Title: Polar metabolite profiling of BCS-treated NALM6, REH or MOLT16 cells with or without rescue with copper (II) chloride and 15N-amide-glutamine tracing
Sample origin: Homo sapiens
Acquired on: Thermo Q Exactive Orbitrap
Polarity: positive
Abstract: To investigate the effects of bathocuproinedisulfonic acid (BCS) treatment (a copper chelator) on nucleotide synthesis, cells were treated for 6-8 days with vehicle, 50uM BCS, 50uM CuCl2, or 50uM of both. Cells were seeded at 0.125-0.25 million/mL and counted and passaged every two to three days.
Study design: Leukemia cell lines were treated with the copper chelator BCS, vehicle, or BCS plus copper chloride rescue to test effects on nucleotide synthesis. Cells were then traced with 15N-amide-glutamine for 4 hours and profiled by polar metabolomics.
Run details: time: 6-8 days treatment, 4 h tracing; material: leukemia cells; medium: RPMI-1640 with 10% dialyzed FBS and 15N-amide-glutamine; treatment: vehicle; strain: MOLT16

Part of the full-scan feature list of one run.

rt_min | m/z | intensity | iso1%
12.07 | 162.076 | 5.0e6 | -
12.09 | 171.149 | 2.2e6 | -
12.20 | 364.097 | 4.0e6 | 12
12.22 | 484.975 | 1.4e6 | -
12.22 | 502.003 | 1.0e6 | 26
12.25 | 162.076 | 3.9e6 | -
12.25 | 171.149 | 2.2e6 | -
12.27 | 307.076 | 1.0e6 | -
12.42 | 171.149 | 2.2e6 | -
12.42 | 363.066 | 1.7e6 | 13
12.67 | 166.071 | 2.2e6 | -
12.75 | 171.149 | 2.1e6 | -
12.77 | 162.076 | 2.6e6 | -
12.90 | 133.097 | 1.5e6 | 7
12.95 | 171.149 | 2.2e6 | -
13.15 | 171.149 | 2.1e6 | -
13.20 | 363.055 | 2.5e6 | 13
13.20 | 385.037 | 1.9e6 | 14
13.20 | 523.999 | 1.2e6 | 14
13.20 | 380.081 | 9.7e5 | 13
13.23 | 408.112 | 1.6e6 | 16
13.23 | 162.076 | 1.5e6 | -
13.46 | 171.149 | 2.2e6 | -
13.94 | 171.149 | 2.2e6 | -
13.97 | 344.057 | 7.0e6 | 12
13.97 | 322.075 | 6.1e6 | 12
14.02 | 147.113 | 2.0e6 | 7
14.07 | 130.086 | 2.0e6 | 7
14.10 | 155.127 | 5.3e6 | -
14.10 | 137.104 | 2.8e6 | -
14.33 | 175.119 | 7.4e6 | -
14.43 | 171.150 | 2.2e6 | -
14.53 | 171.149 | 2.3e6 | -
14.55 | 101.071 | 1.1e6 | -
14.60 | 175.119 | 7.3e7 | 7
14.63 | 176.117 | 1.1e6 | 7
14.65 | 197.101 | 1.1e6 | -
14.70 | 185.127 | 2.4e7 | -
14.70 | 184.124 | 1.0e6 | -
14.73 | 74.097 | 1.1e6 | -
14.73 | 101.071 | 1.1e6 | -
15.19 | 171.149 | 2.1e6 | -
16.11 | 171.149 | 2.2e6 | -
16.42 | 146.165 | 1.0e6 | -
16.47 | 171.149 | 2.2e6 | -
16.99 | 146.165 | 1.2e6 | -
17.22 | 176.103 | 7.5e6 | 6
17.25 | 171.149 | 2.2e6 | -
17.27 | 163.072 | 1.2e6 | -
17.43 | 163.072 | 1.7e6 | 6
17.53 | 171.149 | 2.2e6 | -
17.97 | 165.087 | 1.2e7 | 5
18.61 | 146.165 | 1.1e6 | -
18.84 | 146.165 | 1.7e6 | -
18.91 | 129.957 | 4.1e6 | -
18.94 | 128.948 | 2.6e6 | -
18.94 | 128.960 | 2.6e6 | -
18.94 | 128.961 | 1.2e6 | -
19.06 | 296.917 | 1.2e7 | -
19.06 | 381.876 | 2.0e6 | -
19.06 | 685.824 | 1.8e6 | 19
19.06 | 158.165 | 1.4e6 | -
19.06 | 826.737 | 1.4e6 | -
19.06 | 541.820 | 1.2e6 | -
19.06 | 448.849 | 1.1e6 | -
19.06 | 950.734 | 1.0e6 | -
19.08 | 128.954 | 5.0e8 | -
19.08 | 234.917 | 1.6e8 | 3
19.08 | 274.909 | 1.4e8 | 3
19.08 | 168.946 | 5.4e7 | 2
19.08 | 614.807 | 6.6e6 | -
19.08 | 738.809 | 4.9e6 | -
19.08 | 822.791 | 4.0e6 | 17
19.08 | 130.958 | 3.6e6 | -
19.08 | 212.936 | 3.1e6 | -
19.08 | 420.866 | 2.5e6 | -
19.08 | 990.755 | 2.3e6 | 19
19.08 | 447.848 | 2.0e6 | -
19.08 | 612.834 | 1.8e6 | 11
19.08 | 623.826 | 1.6e6 | -
19.08 | 853.787 | 1.6e6 | -
19.08 | 707.807 | 1.4e6 | -
19.08 | 358.917 | 1.3e6 | -
19.08 | 749.795 | 1.1e6 | -
19.08 | 553.815 | 1.0e6 | -
19.08 | 561.827 | 1.0e6 | -
19.11 | 424.863 | 1.6e7 | 6
19.11 | 508.846 | 9.4e6 | 7
19.11 | 464.882 | 8.2e6 | -
19.11 | 632.844 | 7.8e6 | 11
19.11 | 676.805 | 6.8e6 | 12
19.11 | 548.867 | 5.9e6 | 10
19.11 | 380.898 | 5.4e6 | 8
19.11 | 884.789 | 3.4e6 | -
19.11 | 968.771 | 3.3e6 | 14
19.11 | 610.861 | 2.2e6 | -
19.11 | 696.816 | 1.9e6 | -
19.11 | 354.894 | 1.8e6 | -
19.11 | 864.779 | 1.4e6 | -
19.11 | 466.840 | 1.2e6 | -
19.13 | 318.899 | 2.2e7 | 4
19.13 | 570.845 | 1.0e7 | 8
19.13 | 592.828 | 7.7e6 | 13
19.13 | 716.826 | 6.5e6 | -
19.13 | 636.790 | 6.0e6 | 10
19.13 | 526.884 | 5.7e6 | 11
19.13 | 314.902 | 5.1e6 | -
19.13 | 800.807 | 4.8e6 | 12
19.13 | 906.773 | 4.0e6 | 16
19.13 | 694.843 | 2.7e6 | -
19.13 | 643.835 | 1.9e6 | -
19.13 | 727.817 | 1.8e6 | -
19.13 | 780.797 | 1.7e6 | -
19.13 | 674.833 | 1.6e6 | -
19.13 | 778.824 | 1.5e6 | -
19.13 | 811.799 | 1.5e6 | -
19.13 | 234.930 | 1.3e6 | -
19.13 | 895.781 | 1.1e6 | -
19.13 | 948.760 | 1.1e6 | -
19.13 | 274.924 | 9.9e5 | -
19.13 | 128.914 | 9.9e5 | -
19.13 | 791.789 | 9.9e5 | -
19.16 | 340.880 | 8.5e7 | 4
19.16 | 486.838 | 1.9e7 | 5
19.16 | 402.881 | 1.6e7 | 5
19.16 | 486.864 | 9.7e6 | 8
19.16 | 208.939 | 8.9e6 | -
19.16 | 658.772 | 6.1e6 | 10
19.16 | 128.958 | 4.0e6 | -
19.16 | 760.787 | 2.7e6 | -
19.16 | 764.732 | 2.3e6 | 12
19.16 | 358.891 | 2.2e6 | -
19.16 | 928.756 | 2.0e6 | -
19.16 | 769.805 | 2.0e6 | -
19.16 | 581.837 | 1.7e6 | 12
19.16 | 742.754 | 1.6e6 | 11
19.16 | 634.817 | 1.2e6 | -
19.16 | 499.828 | 1.2e6 | -
19.16 | 128.945 | 1.2e6 | -
19.16 | 605.792 | 1.1e6 | -
19.16 | 519.839 | 1.0e6 | -
19.18 | 380.873 | 5.3e7 | -
19.18 | 446.845 | 3.8e7 | -
19.18 | 552.812 | 1.7e7 | -
19.18 | 654.827 | 7.9e6 | 11
19.18 | 530.829 | 7.4e6 | 6
19.18 | 592.802 | 6.2e6 | 6
19.18 | 129.957 | 5.9e6 | -
19.18 | 698.788 | 5.4e6 | -
19.18 | 720.771 | 3.9e6 | 9
19.18 | 804.754 | 2.6e6 | 12
19.18 | 698.761 | 2.0e6 | -
19.18 | 844.768 | 1.7e6 | -
19.18 | 539.848 | 1.1e6 | -
19.18 | 875.770 | 1.1e6 | -
19.18 | 833.782 | 1.0e6 | -
19.18 | 718.798 | 9.6e5 | -
19.20 | 782.770 | 3.1e6 | -
19.20 | 665.818 | 1.9e6 | 17
19.20 | 601.847 | 1.7e6 | -
19.20 | 758.814 | 1.1e6 | -
19.20 | 234.907 | 1.1e6 | -
19.23 | 252.928 | 4.7e6 | -
19.23 | 382.877 | 1.2e6 | -
19.23 | 959.752 | 9.9e5 | -
19.32 | 128.949 | 1.5e6 | -
19.52 | 171.149 | 2.5e6 | -
19.72 | 160.902 | 1.2e6 | -
19.72 | 118.086 | 1.0e6 | -
19.74 | 290.883 | 2.0e6 | 2
19.74 | 356.855 | 1.2e6 | 3
19.77 | 250.891 | 2.4e6 | 2
19.77 | 184.920 | 1.2e6 | -
19.79 | 144.928 | 1.2e7 | 1
19.85 | 306.857 | 1.2e6 | 3
19.90 | 266.865 | 1.8e6 | 2
19.92 | 176.876 | 3.0e6 | 1
19.95 | 78.956 | 1.5e6 | -
19.95 | 162.900 | 1.4e6 | -
19.97 | 160.902 | 9.5e6 | -
